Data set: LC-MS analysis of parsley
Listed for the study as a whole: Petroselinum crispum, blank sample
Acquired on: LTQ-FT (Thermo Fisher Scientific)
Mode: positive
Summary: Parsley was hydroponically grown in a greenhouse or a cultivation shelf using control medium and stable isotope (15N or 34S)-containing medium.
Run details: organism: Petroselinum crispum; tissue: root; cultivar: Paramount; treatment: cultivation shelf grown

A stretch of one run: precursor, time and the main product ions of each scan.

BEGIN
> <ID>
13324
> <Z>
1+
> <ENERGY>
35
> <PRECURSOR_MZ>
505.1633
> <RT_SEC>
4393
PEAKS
ion 253.1285: 100
ion 325.1803: 5
ion 414.8814: 4
ion 431.1385: 4
ion 447.6841: 4
ion 459.3839: 4
ion 469.3828: 4
ion 483.1385: 5
ion 487.5029: 9
ion 496.5409: 2
END

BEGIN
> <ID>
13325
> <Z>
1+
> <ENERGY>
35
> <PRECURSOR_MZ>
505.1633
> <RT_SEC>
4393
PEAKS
ion 253.2193: 100
ion 254.2321: 78
ion 291.2103: 12
ion 379.8735: 21
ion 380.7517: 13
ion 403.3856: 14
ion 410.3041: 12
ion 447.3204: 15
ion 487.2821: 40
ion 488.4355: 66
END

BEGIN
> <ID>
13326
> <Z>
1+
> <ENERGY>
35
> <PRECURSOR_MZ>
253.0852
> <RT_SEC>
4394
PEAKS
ion 130.1275: 11
ion 150.9507: 100
ion 151.9681: 78
ion 153.0875: 14
ion 180.1725: 5
ion 182.9172: 6
ion 198.1362: 6
ion 226.1438: 19
ion 239.1187: 34
ion 240.0601: 12
END

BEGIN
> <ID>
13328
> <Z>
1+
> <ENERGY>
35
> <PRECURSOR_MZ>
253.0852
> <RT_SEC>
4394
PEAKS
ion 103.0683: 4
ion 129.0223: 11
ion 150.9708: 100
ion 152.0434: 6
ion 167.0646: 3
ion 185.1532: 6
ion 197.0704: 6
ion 225.1096: 5
ion 238.0423: 13
ion 239.2427: 2
END

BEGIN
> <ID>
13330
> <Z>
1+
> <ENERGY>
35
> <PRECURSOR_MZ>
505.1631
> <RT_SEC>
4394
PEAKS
ion 245.0505: 3
ion 253.2048: 100
ion 308.0999: 2
ion 355.1624: 3
ion 376.3743: 5
ion 379.8793: 3
ion 445.3430: 3
ion 459.0758: 4
ion 487.1867: 19
ion 495.5415: 6
END

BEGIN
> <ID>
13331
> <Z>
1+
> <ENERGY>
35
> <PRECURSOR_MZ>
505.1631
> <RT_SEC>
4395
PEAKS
ion 253.1271: 100
ion 254.1891: 95
ion 376.2253: 13
ion 377.4464: 15
ion 380.3412: 32
ion 398.4834: 24
ion 462.2838: 21
ion 483.7295: 20
ion 487.4410: 35
ion 488.3712: 61
END

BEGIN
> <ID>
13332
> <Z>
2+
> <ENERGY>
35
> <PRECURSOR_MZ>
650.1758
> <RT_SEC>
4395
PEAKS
ion 398.0898: 8
ion 524.3343: 100
END

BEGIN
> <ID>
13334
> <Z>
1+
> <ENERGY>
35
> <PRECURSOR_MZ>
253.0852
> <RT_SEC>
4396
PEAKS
ion 103.1345: 3
ion 129.0345: 10
ion 150.9814: 100
ion 152.1151: 7
ion 167.0991: 3
ion 179.0240: 2
ion 185.0824: 5
ion 197.2054: 4
ion 225.0420: 4
ion 238.1544: 16
END

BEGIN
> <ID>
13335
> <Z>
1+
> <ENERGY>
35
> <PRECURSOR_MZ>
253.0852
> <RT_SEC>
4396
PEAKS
ion 128.9318: 11
ion 151.0100: 100
ion 152.0639: 13
ion 167.1460: 3
ion 169.0139: 5
ion 184.9912: 4
ion 197.0646: 4
ion 210.9861: 3
ion 225.0372: 10
ion 238.0346: 19
END

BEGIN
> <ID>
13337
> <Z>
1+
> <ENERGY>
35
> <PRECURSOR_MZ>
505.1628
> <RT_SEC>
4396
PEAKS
ion 253.1213: 100
ion 254.1711: 40
ion 376.1977: 46
ion 432.7895: 25
ion 447.3671: 20
ion 462.4283: 29
ion 470.1168: 19
ion 474.2028: 14
ion 487.2990: 44
ion 488.2973: 71
END

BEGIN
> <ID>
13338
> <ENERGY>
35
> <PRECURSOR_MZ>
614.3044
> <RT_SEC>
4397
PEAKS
ion 253.0531: 15
ion 369.2161: 15
ion 487.6989: 47
ion 498.3687: 14
ion 549.0508: 14
ion 551.4034: 17
ion 568.1085: 22
ion 595.3091: 65
ion 596.3220: 100
ion 597.6537: 13
END

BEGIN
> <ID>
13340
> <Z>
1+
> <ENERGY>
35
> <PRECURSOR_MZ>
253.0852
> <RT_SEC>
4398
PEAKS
ion 129.0709: 7
ion 151.0224: 100
ion 152.0801: 7
ion 167.0504: 4
ion 168.9776: 3
ion 179.1066: 3
ion 197.0546: 5
ion 225.0600: 8
ion 238.0802: 15
ion 239.2150: 3
END

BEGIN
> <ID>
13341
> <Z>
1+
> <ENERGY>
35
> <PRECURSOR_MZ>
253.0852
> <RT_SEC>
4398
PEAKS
ion 129.1335: 11
ion 151.0420: 100
ion 152.0208: 12
ion 166.9837: 4
ion 170.9769: 4
ion 197.0973: 5
ion 225.2201: 9
ion 226.2864: 6
ion 237.1123: 3
ion 238.1781: 16
END

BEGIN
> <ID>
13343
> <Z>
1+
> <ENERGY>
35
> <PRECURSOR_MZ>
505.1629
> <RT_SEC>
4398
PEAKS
ion 253.1734: 100
ion 254.1333: 51
ion 275.2365: 14
ion 376.3181: 22
ion 398.3694: 31
ion 430.1343: 9
ion 459.5353: 11
ion 487.4527: 45
ion 488.4549: 42
ion 496.9224: 9
END

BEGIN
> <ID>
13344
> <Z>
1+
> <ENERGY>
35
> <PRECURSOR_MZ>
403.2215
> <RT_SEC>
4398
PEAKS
ion 211.0713: 40
ion 234.1249: 11
ion 274.1894: 33
ion 357.2730: 13
ion 358.3086: 7
ion 367.4251: 6
ion 368.3189: 23
ion 375.3373: 31
ion 385.4128: 24
ion 386.2973: 100
END

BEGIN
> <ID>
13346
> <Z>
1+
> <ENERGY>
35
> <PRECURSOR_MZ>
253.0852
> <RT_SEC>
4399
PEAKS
ion 107.0551: 2
ion 129.0338: 18
ion 150.9698: 100
ion 152.1060: 10
ion 167.1130: 7
ion 180.1623: 3
ion 185.2337: 2
ion 197.1697: 4
ion 225.1027: 8
ion 238.2104: 14
END

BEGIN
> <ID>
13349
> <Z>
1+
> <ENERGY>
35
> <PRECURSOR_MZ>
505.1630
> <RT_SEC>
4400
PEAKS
ion 244.7622: 15
ion 253.1744: 78
ion 254.1336: 62
ion 447.3674: 15
ion 459.2572: 16
ion 460.3054: 14
ion 474.3381: 14
ion 487.3192: 24
ion 488.3256: 100
ion 489.3026: 20
END

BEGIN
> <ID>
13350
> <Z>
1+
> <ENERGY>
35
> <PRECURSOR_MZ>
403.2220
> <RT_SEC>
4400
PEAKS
ion 211.0384: 38
ion 234.1625: 10
ion 274.1729: 25
ion 340.2892: 6
ion 357.2954: 10
ion 358.2708: 8
ion 368.3415: 22
ion 375.3928: 28
ion 385.2901: 20
ion 386.3864: 100
END

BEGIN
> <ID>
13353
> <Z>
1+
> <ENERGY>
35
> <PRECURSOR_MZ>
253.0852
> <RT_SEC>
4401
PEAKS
ion 128.9601: 5
ion 151.0248: 100
ion 152.0266: 11
ion 179.0889: 9
ion 185.1293: 4
ion 197.1171: 3
ion 225.2594: 9
ion 238.0266: 19
ion 239.1616: 7
END

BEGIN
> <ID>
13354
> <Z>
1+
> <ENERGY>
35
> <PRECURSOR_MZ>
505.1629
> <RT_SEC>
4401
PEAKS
ion 245.1803: 3
ion 253.2145: 100
ion 295.3291: 3
ion 376.3798: 3
ion 430.1756: 5
ion 449.4058: 4
ion 481.7948: 4
ion 486.4733: 4
ion 487.4960: 25
ion 495.7739: 3
END

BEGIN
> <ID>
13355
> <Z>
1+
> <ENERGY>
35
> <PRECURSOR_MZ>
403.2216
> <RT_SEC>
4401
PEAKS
ion 211.0572: 43
ion 234.1358: 11
ion 274.2964: 31
ion 342.3907: 6
ion 357.2533: 11
ion 358.2642: 8
ion 368.2770: 22
ion 375.3651: 31
ion 385.2682: 18
ion 386.2834: 100
END

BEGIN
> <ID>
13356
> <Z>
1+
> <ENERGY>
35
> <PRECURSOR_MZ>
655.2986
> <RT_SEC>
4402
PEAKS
ion 253.1248: 14
ion 339.1810: 17
ion 403.3845: 76
ion 409.1279: 16
ion 436.0017: 17
ion 491.1678: 15
ion 622.4283: 14
ion 623.6138: 14
ion 636.6963: 100
ion 637.4966: 76
END

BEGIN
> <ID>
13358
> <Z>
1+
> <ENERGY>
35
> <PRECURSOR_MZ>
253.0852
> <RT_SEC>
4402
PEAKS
ion 129.1646: 6
ion 151.0261: 100
ion 152.0697: 6
ion 169.1116: 3
ion 179.0687: 3
ion 185.0933: 4
ion 197.1712: 6
ion 225.1560: 7
ion 238.0410: 18
ion 239.1019: 6
END

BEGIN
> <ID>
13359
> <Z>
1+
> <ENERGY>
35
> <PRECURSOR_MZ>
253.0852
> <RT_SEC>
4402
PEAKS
ion 129.1327: 6
ion 150.9840: 100
ion 152.0833: 24
ion 169.2020: 4
ion 183.0680: 3
ion 185.1384: 8
ion 194.1385: 4
ion 225.2178: 5
ion 238.1864: 19
ion 251.2753: 3
END

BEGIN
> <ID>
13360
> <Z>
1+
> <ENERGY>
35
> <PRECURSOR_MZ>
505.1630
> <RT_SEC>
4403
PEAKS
ion 244.8814: 2
ion 253.1237: 100
ion 312.9263: 3
ion 375.7363: 5
ion 434.8401: 2
ion 445.3232: 2
ion 461.3613: 4
ion 469.4586: 7
ion 487.3078: 8
END

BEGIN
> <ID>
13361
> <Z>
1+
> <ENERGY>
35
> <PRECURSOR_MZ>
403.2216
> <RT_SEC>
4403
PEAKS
ion 211.0609: 45
ion 234.2023: 14
ion 274.2103: 29
ion 357.2649: 13
ion 358.2834: 10
ion 367.4005: 9
ion 368.3590: 26
ion 375.2820: 30
ion 385.4553: 31
ion 386.2624: 100
END

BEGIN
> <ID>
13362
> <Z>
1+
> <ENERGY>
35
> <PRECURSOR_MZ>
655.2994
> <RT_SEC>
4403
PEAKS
ion 253.1353: 17
ion 403.1668: 57
ion 519.7775: 14
ion 528.7335: 23
ion 563.3512: 14
ion 595.4910: 32
ion 610.6092: 12
ion 632.6646: 17
ion 636.5755: 81
ion 637.3242: 100
END

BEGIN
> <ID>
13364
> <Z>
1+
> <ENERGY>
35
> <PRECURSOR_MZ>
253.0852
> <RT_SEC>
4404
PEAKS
ion 129.1388: 9
ion 150.9588: 100
ion 151.9726: 4
ion 167.0576: 3
ion 169.1727: 4
ion 179.1349: 4
ion 185.1693: 3
ion 197.1523: 4
ion 225.2628: 8
ion 238.0942: 18
END

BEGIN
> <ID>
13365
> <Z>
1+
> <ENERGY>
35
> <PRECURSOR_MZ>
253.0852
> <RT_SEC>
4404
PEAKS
ion 129.0190: 10
ion 130.0013: 4
ion 150.9897: 100
ion 152.0723: 16
ion 184.9639: 4
ion 211.0130: 3
ion 225.0366: 6
ion 238.1888: 13
ion 239.1275: 5
ion 251.0960: 3
END

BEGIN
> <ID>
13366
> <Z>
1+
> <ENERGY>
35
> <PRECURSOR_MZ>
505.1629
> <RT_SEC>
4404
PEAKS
ion 253.1529: 100
ion 333.2126: 5
ion 352.1369: 4
ion 427.8546: 4
ion 431.0619: 6
ion 461.4519: 7
ion 474.7935: 5
ion 486.3522: 7
ion 487.4032: 10
ion 496.0722: 5
END

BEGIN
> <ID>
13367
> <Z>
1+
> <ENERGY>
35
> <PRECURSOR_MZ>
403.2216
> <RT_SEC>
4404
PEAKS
ion 211.0763: 39
ion 234.1675: 15
ion 274.2201: 29
ion 342.3676: 6
ion 357.2384: 9
ion 358.2838: 8
ion 368.3474: 19
ion 375.3902: 28
ion 385.3705: 24
ion 386.3208: 100
END

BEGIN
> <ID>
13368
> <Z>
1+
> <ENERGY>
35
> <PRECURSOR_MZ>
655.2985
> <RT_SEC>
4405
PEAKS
ion 253.1580: 21
ion 373.3839: 17
ion 403.4570: 49
ion 460.2357: 15
ion 525.0507: 16
ion 608.4937: 23
ion 622.3893: 18
ion 627.9682: 15
ion 636.5519: 100
ion 637.4893: 66
END

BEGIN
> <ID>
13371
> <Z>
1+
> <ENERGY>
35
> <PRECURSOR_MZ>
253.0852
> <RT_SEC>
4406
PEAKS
ion 102.9849: 4
ion 129.0218: 12
ion 151.0062: 100
ion 152.0411: 13
ion 197.0909: 6
ion 225.1413: 12
ion 238.1534: 13
ion 251.1748: 6
END

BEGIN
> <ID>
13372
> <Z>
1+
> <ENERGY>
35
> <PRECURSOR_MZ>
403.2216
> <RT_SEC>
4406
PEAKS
ion 211.0523: 41
ion 234.1461: 13
ion 274.1669: 30
ion 357.3061: 8
ion 358.2494: 7
ion 367.2654: 6
ion 368.2732: 24
ion 375.2941: 29
ion 385.3346: 21
ion 386.2709: 100
END

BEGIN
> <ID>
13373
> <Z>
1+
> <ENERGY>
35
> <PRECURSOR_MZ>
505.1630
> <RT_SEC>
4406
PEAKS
ion 253.2122: 100
ion 287.1641: 5
ion 357.2862: 5
ion 440.0295: 8
ion 451.5161: 5
ion 457.9518: 6
ion 459.0879: 9
ion 461.1349: 4
ion 486.5238: 7
ion 487.3611: 15
END

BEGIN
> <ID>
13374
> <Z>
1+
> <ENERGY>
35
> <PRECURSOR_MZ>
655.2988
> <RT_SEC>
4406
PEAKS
ion 237.2973: 13
ion 253.1273: 17
ion 403.2057: 40
ion 429.1750: 20
ion 452.4633: 17
ion 536.9779: 13
ion 622.4642: 23
ion 628.1616: 16
ion 636.6453: 100
ion 637.6808: 33
END

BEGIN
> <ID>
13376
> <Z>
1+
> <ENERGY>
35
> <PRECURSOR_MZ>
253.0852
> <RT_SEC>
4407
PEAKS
ion 102.9587: 4
ion 128.9846: 6
ion 150.9779: 100
ion 152.1156: 6
ion 155.0808: 3
ion 185.2267: 3
ion 197.1484: 4
ion 225.1044: 3
ion 238.0262: 20
ion 239.1590: 5
END

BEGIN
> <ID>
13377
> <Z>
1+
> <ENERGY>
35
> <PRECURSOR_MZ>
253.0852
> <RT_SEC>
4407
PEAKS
ion 128.9991: 7
ion 150.9994: 100
ion 151.9724: 18
ion 167.0475: 4
ion 185.0793: 3
ion 197.0445: 8
ion 225.1744: 10
ion 226.1644: 3
ion 238.1149: 19
ion 239.1890: 6
END

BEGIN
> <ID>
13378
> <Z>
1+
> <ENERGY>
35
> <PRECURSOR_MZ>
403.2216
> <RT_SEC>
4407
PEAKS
ion 211.1212: 43
ion 234.1695: 12
ion 274.2282: 30
ion 342.3537: 6
ion 357.3111: 10
ion 358.2906: 8
ion 368.3562: 21
ion 375.3358: 28
ion 385.2622: 20
ion 386.2698: 100
END

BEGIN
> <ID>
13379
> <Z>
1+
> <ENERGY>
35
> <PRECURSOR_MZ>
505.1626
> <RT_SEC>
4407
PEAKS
ion 253.1437: 100
ion 379.1882: 8
ion 405.0758: 8
ion 442.2173: 8
ion 445.4275: 12
ion 461.2613: 20
ion 468.4556: 9
ion 473.1448: 15
ion 486.1652: 8
ion 487.2633: 21
END

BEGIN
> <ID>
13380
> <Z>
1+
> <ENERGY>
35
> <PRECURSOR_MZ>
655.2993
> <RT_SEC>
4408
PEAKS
ion 403.4048: 62
ion 409.3569: 20
ion 411.8591: 15
ion 569.8600: 15
ion 595.5911: 29
ion 609.1403: 19
ion 622.2402: 33
ion 636.5795: 100
ion 637.6182: 61
ion 638.8354: 36
END

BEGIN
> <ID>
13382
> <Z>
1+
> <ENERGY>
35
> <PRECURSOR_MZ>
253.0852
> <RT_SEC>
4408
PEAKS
ion 128.9051: 13
ion 151.0435: 100
ion 152.1179: 8
ion 167.0730: 4
ion 185.1419: 4
ion 194.0548: 6
ion 197.1790: 6
ion 225.1388: 7
ion 238.0568: 11
ion 238.8902: 9
END

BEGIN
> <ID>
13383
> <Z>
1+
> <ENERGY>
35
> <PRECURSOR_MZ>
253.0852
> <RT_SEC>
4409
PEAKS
ion 129.0972: 11
ion 151.0556: 100
ion 152.1046: 13
ion 167.1471: 7
ion 180.2088: 3
ion 197.1697: 6
ion 225.1517: 10
ion 226.0878: 4
ion 238.1106: 11
ion 239.1322: 7
END

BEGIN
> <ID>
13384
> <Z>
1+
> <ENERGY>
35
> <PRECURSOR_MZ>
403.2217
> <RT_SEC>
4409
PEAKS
ion 211.0954: 44
ion 234.1556: 10
ion 274.2518: 30
ion 342.2509: 7
ion 357.3249: 11
ion 358.3203: 9
ion 368.3662: 26
ion 375.3250: 32
ion 385.4073: 27
ion 386.2997: 100
END

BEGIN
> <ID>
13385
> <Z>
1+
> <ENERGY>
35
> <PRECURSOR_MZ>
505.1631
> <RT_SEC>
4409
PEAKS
ion 253.0928: 100
ion 376.6974: 17
ion 431.2159: 21
ion 445.3719: 21
ion 447.2594: 15
ion 459.3568: 13
ion 469.4157: 13
ion 486.5906: 26
ion 487.3750: 80
ion 496.5255: 14
END

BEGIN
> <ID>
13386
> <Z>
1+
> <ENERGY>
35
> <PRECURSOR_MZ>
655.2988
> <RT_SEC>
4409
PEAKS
ion 392.3569: 27
ion 403.3154: 25
ion 414.3757: 13
ion 569.9378: 20
ion 581.3480: 18
ion 586.3983: 14
ion 619.2378: 17
ion 628.6075: 17
ion 636.5786: 100
ion 637.4372: 87
END

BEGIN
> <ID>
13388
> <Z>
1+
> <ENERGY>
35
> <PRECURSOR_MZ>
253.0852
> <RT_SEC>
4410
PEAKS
ion 103.0218: 5
ion 104.9191: 4
ion 128.9771: 10
ion 150.9966: 100
ion 152.0683: 5
ion 167.1750: 4
ion 179.0958: 7
ion 197.1276: 4
ion 225.1478: 9
ion 238.1270: 23
END

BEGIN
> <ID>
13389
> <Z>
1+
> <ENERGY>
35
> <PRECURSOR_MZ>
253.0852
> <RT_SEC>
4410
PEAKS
ion 129.0593: 2
ion 150.9887: 17
ion 152.0216: 3
ion 179.0787: 1
ion 197.0127: 1
ion 198.0617: 1
ion 225.2191: 2
ion 238.1003: 3
ion 239.1126: 1
ion 253.0892: 100
END

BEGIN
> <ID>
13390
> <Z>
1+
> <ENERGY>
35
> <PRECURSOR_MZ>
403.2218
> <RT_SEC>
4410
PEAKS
ion 211.1398: 44
ion 234.1151: 11
ion 274.2660: 28
ion 342.2989: 7
ion 357.3288: 13
ion 358.3778: 7
ion 368.2783: 25
ion 375.2884: 29
ion 385.4182: 27
ion 386.2938: 100
END

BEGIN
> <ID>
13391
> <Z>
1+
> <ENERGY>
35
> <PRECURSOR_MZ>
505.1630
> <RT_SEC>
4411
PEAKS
ion 253.1630: 100
ion 376.1124: 17
ion 431.2171: 16
ion 442.0693: 13
ion 447.4681: 22
ion 449.6872: 9
ion 459.2467: 12
ion 472.1966: 10
ion 486.4583: 34
ion 487.2462: 35
END

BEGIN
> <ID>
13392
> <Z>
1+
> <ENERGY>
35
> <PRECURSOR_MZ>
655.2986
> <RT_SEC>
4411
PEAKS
ion 403.3249: 10
ion 458.4913: 10
ion 510.1922: 10
ion 517.4929: 13
ion 604.6440: 13
ion 608.3263: 13
ion 618.5019: 10
ion 626.9620: 10
ion 636.4142: 100
ion 637.3471: 33
END

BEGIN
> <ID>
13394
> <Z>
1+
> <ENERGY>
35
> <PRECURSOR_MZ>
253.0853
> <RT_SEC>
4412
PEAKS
ion 129.0245: 8
ion 146.9950: 3
ion 151.0508: 100
ion 152.0050: 12
ion 154.0578: 3
ion 197.1275: 11
ion 225.1797: 16
ion 238.1175: 18
ion 239.0769: 6
END

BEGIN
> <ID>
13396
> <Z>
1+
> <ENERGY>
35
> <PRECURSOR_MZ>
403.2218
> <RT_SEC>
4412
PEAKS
ion 211.1133: 45
ion 234.0848: 13
ion 274.1762: 29
ion 357.3250: 10
ion 358.2904: 7
ion 367.3937: 7
ion 368.3762: 23
ion 375.2855: 26
ion 385.4325: 23
ion 386.2979: 100
END

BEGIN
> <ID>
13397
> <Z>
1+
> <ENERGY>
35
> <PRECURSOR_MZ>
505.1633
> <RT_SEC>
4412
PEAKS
ion 253.1930: 100
ion 309.1254: 23
ion 357.8131: 26
ion 401.2888: 23
ion 431.8760: 22
ion 440.4499: 18
ion 442.2709: 21
ion 486.6628: 56
ion 487.3740: 41
ion 499.2049: 18
END

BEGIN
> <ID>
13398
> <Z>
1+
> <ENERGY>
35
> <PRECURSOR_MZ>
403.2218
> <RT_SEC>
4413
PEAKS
ion 211.0596: 49
ion 234.1448: 14
ion 274.2039: 32
ion 357.2980: 11
ion 358.2738: 10
ion 368.2927: 23
ion 375.2887: 29
ion 385.3955: 24
ion 386.3084: 100
ion 387.2667: 26
END

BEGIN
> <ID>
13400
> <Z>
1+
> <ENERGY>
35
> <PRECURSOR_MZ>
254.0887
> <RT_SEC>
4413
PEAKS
ion 129.0477: 9
ion 129.8239: 5
ion 150.9796: 100
ion 152.0539: 16
ion 153.0535: 5
ion 185.1707: 6
ion 225.0524: 11
ion 238.1368: 18
ion 239.0913: 7
ion 251.2040: 6
END

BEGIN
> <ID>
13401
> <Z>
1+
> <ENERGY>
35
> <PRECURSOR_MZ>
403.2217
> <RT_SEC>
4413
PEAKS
ion 211.0401: 46
ion 234.1633: 13
ion 274.2383: 35
ion 342.3744: 7
ion 357.2935: 11
ion 358.3104: 7
ion 368.3565: 25
ion 375.3443: 30
ion 385.3979: 29
ion 386.3847: 100
END

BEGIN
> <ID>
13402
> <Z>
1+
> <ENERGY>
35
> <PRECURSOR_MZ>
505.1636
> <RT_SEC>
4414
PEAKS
ion 253.1868: 74
ion 376.1353: 18
ion 393.3260: 15
ion 442.2341: 17
ion 459.1681: 32
ion 463.7235: 25
ion 473.1944: 17
ion 486.2626: 32
ion 487.3188: 100
ion 496.0453: 27
END

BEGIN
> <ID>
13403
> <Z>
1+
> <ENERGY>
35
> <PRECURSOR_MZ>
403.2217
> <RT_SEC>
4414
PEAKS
ion 211.0639: 49
ion 234.1457: 13
ion 274.1970: 32
ion 357.3431: 10
ion 358.3109: 11
ion 368.2981: 23
ion 375.3287: 31
ion 385.4357: 26
ion 386.3056: 100
ion 387.3506: 24
END

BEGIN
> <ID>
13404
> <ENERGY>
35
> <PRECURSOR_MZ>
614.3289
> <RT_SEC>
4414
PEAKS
ion 281.2863: 36
ion 483.2863: 30
ion 553.4898: 29
ion 567.4825: 38
ion 568.2580: 51
ion 569.3538: 31
ion 581.2805: 33
ion 595.5151: 85
ion 596.2824: 100
ion 597.2504: 52
END

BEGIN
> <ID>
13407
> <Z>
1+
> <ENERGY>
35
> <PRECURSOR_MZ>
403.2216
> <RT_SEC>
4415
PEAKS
ion 211.1501: 38
ion 234.2062: 15
ion 274.3019: 30
ion 357.2925: 10
ion 358.3090: 8
ion 367.4136: 8
ion 368.2578: 23
ion 375.2948: 29
ion 385.2471: 18
ion 386.2715: 100
END

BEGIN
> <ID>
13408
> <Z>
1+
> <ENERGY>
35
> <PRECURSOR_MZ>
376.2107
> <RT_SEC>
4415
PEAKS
ion 128.0226: 15
ion 145.9423: 100
ion 358.2981: 7
END

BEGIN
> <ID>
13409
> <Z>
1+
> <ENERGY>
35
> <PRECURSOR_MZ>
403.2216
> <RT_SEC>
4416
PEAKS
ion 211.0607: 46
ion 234.0993: 14
ion 274.2307: 31
ion 357.3132: 12
ion 358.3104: 10
ion 368.2849: 26
ion 375.3372: 26
ion 385.4164: 21
ion 386.3123: 100
ion 387.2667: 24
END

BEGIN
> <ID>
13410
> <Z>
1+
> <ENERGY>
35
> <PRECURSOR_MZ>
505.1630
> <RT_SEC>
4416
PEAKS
ion 253.2516: 44
ion 341.3709: 22
ion 376.1732: 31
ion 401.4142: 21
ion 405.3607: 32
ion 445.0947: 28
ion 459.3486: 26
ion 472.6882: 30
ion 487.3126: 100
ion 496.3176: 29
END

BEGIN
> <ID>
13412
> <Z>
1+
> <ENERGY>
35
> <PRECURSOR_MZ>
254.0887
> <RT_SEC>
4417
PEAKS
ion 128.9488: 17
ion 151.0290: 100
ion 152.0756: 13
ion 167.0680: 5
ion 197.1394: 7
ion 225.0961: 15
ion 238.1538: 22
ion 239.1175: 4
END

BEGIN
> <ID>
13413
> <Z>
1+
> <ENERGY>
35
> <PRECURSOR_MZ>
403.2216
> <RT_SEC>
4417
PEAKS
ion 211.1357: 47
ion 234.1962: 12
ion 274.1908: 34
ion 342.3433: 7
ion 357.3043: 11
ion 358.3233: 9
ion 368.3549: 24
ion 375.3664: 29
ion 385.2807: 24
ion 386.3949: 100
END

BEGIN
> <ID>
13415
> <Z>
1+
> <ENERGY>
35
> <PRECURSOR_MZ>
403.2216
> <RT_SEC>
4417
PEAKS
ion 211.0679: 46
ion 234.1204: 13
ion 274.2197: 36
ion 357.2801: 10
ion 358.2762: 12
ion 368.2751: 25
ion 375.3074: 27
ion 385.4346: 26
ion 386.2803: 100
ion 387.3040: 29
END

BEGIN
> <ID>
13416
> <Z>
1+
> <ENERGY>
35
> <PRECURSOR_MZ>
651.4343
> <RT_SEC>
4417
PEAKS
ion 271.1562: 20
ion 519.2608: 14
ion 601.3444: 5
ion 633.4637: 100
END

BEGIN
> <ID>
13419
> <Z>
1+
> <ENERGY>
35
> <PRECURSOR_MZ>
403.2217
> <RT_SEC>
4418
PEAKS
ion 211.0601: 40
ion 234.0677: 11
ion 274.1948: 29
ion 342.3467: 8
ion 357.3116: 11
ion 358.3811: 8
ion 368.3619: 20
ion 375.2837: 30
ion 385.2792: 21
ion 386.2791: 100
END

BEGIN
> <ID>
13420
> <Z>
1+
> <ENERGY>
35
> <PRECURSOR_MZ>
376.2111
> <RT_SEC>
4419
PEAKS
ion 128.0215: 15
ion 145.9924: 100
ion 357.3393: 3
ion 358.2513: 6
END

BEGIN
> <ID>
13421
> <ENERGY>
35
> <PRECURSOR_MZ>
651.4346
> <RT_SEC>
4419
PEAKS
ion 271.1639: 21
ion 433.2602: 2
ion 519.3005: 14
ion 601.4995: 5
ion 633.4761: 100
END

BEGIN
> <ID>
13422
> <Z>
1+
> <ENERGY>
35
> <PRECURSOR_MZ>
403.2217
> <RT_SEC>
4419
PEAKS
ion 211.0472: 44
ion 234.1052: 13
ion 274.2470: 29
ion 357.3118: 10
ion 358.3131: 10
ion 368.3366: 22
ion 375.3253: 25
ion 385.2996: 19
ion 386.3099: 100
ion 387.3100: 26
END

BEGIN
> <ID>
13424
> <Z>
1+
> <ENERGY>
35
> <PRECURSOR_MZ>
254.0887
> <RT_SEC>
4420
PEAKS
ion 103.1077: 3
ion 129.0084: 6
ion 150.9831: 100
ion 151.9832: 17
ion 167.0079: 5
ion 185.1207: 5
ion 197.1665: 5
ion 225.1090: 11
ion 238.0119: 18
ion 239.0947: 6
END

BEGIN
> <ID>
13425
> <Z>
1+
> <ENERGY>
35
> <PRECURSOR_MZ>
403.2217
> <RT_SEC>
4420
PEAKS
ion 211.1320: 47
ion 234.1392: 13
ion 274.2634: 34
ion 340.3358: 7
ion 357.2532: 13
ion 358.3044: 13
ion 368.2694: 28
ion 375.3044: 33
ion 385.4507: 31
ion 386.2704: 100
END

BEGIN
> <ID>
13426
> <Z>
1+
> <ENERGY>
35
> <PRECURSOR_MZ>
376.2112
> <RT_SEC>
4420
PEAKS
ion 117.9821: 2
ion 128.0141: 15
ion 146.0313: 100
ion 357.3435: 3
ion 358.2642: 6
END

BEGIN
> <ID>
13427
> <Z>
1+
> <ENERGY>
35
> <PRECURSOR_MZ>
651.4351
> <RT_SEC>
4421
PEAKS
ion 271.0823: 28
ion 519.2103: 18
ion 524.5818: 2
ion 601.3152: 6
ion 633.4744: 100
END

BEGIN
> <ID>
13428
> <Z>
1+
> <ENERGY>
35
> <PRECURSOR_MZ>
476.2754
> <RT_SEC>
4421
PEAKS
ion 335.2952: 100
ion 458.3372: 5
END

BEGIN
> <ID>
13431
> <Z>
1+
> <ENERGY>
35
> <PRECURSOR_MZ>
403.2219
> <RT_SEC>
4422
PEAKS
ion 211.0751: 41
ion 234.1353: 12
ion 274.2298: 34
ion 340.2941: 6
ion 357.3451: 12
ion 358.2671: 7
ion 368.2912: 22
ion 375.3731: 32
ion 385.4593: 26
ion 386.2978: 100
END

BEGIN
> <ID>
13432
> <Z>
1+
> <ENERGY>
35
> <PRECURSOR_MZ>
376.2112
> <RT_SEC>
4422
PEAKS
ion 118.0122: 3
ion 128.0394: 15
ion 145.9895: 100
ion 357.3545: 3
ion 358.2815: 6
END

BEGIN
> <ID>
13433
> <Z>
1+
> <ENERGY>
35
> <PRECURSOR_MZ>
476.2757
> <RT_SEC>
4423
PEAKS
ion 335.2785: 100
ion 458.3317: 5
END

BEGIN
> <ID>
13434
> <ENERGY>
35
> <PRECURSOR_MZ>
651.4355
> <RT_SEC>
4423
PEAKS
ion 271.1657: 33
ion 403.2507: 2
ion 425.4039: 4
ion 519.1878: 23
ion 565.1480: 3
ion 601.4196: 5
ion 633.4987: 100
END

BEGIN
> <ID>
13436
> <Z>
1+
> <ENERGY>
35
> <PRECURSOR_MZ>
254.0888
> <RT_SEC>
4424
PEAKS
ion 129.0379: 9
ion 150.9916: 100
ion 152.0250: 10
ion 167.1549: 3
ion 185.1293: 3
ion 197.1740: 5
ion 225.1376: 8
ion 238.1715: 15
ion 239.2309: 3
END

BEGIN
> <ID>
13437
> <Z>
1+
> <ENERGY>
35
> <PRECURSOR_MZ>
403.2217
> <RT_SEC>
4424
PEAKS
ion 211.0576: 40
ion 234.1469: 13
ion 274.2519: 32
ion 340.3135: 8
ion 357.2326: 13
ion 358.3198: 8
ion 368.3492: 19
ion 375.2853: 29
ion 385.4234: 29
ion 386.3213: 100
END

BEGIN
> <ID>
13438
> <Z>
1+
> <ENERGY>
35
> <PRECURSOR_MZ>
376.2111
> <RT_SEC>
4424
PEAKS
ion 128.0305: 14
ion 145.9630: 100
ion 358.3304: 7
END

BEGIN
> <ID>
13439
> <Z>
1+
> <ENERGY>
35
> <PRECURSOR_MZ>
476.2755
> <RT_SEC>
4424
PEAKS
ion 335.3011: 100
ion 457.8742: 3
ion 458.4835: 4
END

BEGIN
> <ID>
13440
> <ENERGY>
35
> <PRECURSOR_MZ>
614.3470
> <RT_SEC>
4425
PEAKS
ion 237.2031: 22
ion 403.3376: 46
ion 483.5438: 23
ion 553.5024: 22
ion 582.8832: 48
ion 584.5775: 29
ion 590.8391: 27
ion 595.6102: 100
ion 596.5970: 98
ion 597.4787: 33
END

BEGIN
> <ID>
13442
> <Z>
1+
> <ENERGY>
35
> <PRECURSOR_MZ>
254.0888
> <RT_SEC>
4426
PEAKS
ion 128.9503: 10
ion 151.0780: 100
ion 152.0692: 11
ion 166.8797: 4
ion 179.1305: 3
ion 185.0467: 5
ion 197.1939: 5
ion 225.1420: 11
ion 238.0415: 16
ion 239.1001: 4
END

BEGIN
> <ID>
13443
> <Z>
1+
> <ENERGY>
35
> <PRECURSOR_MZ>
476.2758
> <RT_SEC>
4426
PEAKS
ion 335.3448: 100
ion 458.3171: 5
END

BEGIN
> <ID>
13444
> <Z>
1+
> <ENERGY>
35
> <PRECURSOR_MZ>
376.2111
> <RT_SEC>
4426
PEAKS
ion 118.0028: 2
ion 127.9823: 14
ion 146.0433: 100
ion 357.3562: 4
ion 358.2158: 7
ion 359.2734: 2
END

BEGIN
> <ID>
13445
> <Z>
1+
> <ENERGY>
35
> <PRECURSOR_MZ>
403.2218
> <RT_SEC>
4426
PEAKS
ion 211.1460: 48
ion 234.1729: 11
ion 274.2897: 30
ion 340.3670: 7
ion 357.2977: 11
ion 358.3296: 11
ion 368.3818: 25
ion 375.3177: 34
ion 385.2787: 28
ion 386.3042: 100
END

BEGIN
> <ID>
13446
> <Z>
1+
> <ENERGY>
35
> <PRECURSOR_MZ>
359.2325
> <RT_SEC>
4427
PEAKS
ion 193.1391: 6
ion 205.1184: 11
ion 272.2518: 19
ion 276.2794: 6
ion 282.2193: 6
ion 300.2170: 66
ion 314.3403: 4
ion 324.2357: 15
ion 341.3334: 39
ion 342.2921: 100
END

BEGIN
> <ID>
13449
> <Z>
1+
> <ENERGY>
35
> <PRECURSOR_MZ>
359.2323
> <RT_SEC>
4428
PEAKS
ion 193.0599: 8
ion 205.0828: 11
ion 272.2335: 20
ion 276.2544: 6
ion 282.3240: 5
ion 296.2877: 5
ion 300.2173: 76
ion 314.3675: 6
ion 324.3325: 13
ion 342.3015: 100
END

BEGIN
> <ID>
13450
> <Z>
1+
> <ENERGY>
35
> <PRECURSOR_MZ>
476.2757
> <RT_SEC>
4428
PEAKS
ion 335.2980: 100
ion 458.1450: 8
END

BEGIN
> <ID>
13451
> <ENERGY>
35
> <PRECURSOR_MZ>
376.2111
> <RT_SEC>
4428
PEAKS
ion 118.0036: 4
ion 127.9986: 16
ion 146.0550: 100
ion 357.3338: 4
ion 358.2744: 10
ion 359.3497: 3
END

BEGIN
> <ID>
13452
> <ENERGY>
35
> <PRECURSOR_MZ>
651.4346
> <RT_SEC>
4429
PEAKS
ion 271.0765: 20
ion 425.3696: 9
ion 519.2563: 14
ion 600.9665: 3
ion 601.5906: 22
ion 619.4582: 5
ion 633.4207: 100
END

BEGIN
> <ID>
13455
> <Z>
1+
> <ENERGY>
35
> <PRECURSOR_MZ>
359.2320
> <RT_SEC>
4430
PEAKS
ion 148.1256: 3
ion 193.1625: 5
ion 205.1417: 11
ion 272.2128: 18
ion 276.1876: 6
ion 282.2989: 5
ion 300.1636: 72
ion 324.3208: 13
ion 341.3366: 36
ion 342.2715: 100
END

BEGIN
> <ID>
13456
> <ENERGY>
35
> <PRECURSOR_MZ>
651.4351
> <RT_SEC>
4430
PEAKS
ion 271.1282: 18
ion 425.3754: 8
ion 519.1892: 12
ion 601.4896: 31
ion 619.3074: 6
ion 633.4565: 100
END

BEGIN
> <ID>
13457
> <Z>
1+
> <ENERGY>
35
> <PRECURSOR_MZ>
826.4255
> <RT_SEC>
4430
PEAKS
ion 500.4911: 9
ion 501.4941: 22
ion 568.6935: 9
ion 612.4998: 29
ion 648.4645: 14
ion 687.4979: 10
ion 746.5569: 10
ion 772.6359: 7
ion 790.5455: 58
ion 808.6606: 100
END

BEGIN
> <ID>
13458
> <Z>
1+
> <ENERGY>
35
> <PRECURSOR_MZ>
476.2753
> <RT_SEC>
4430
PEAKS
ion 335.2879: 100
ion 457.6522: 4
ion 458.3689: 4
END

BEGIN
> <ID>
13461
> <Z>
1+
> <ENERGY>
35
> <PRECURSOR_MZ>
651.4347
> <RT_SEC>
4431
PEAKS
ion 271.1118: 9
ion 425.3999: 8
ion 519.3118: 6
ion 601.4771: 29
ion 619.3294: 4
ion 633.4194: 100
END
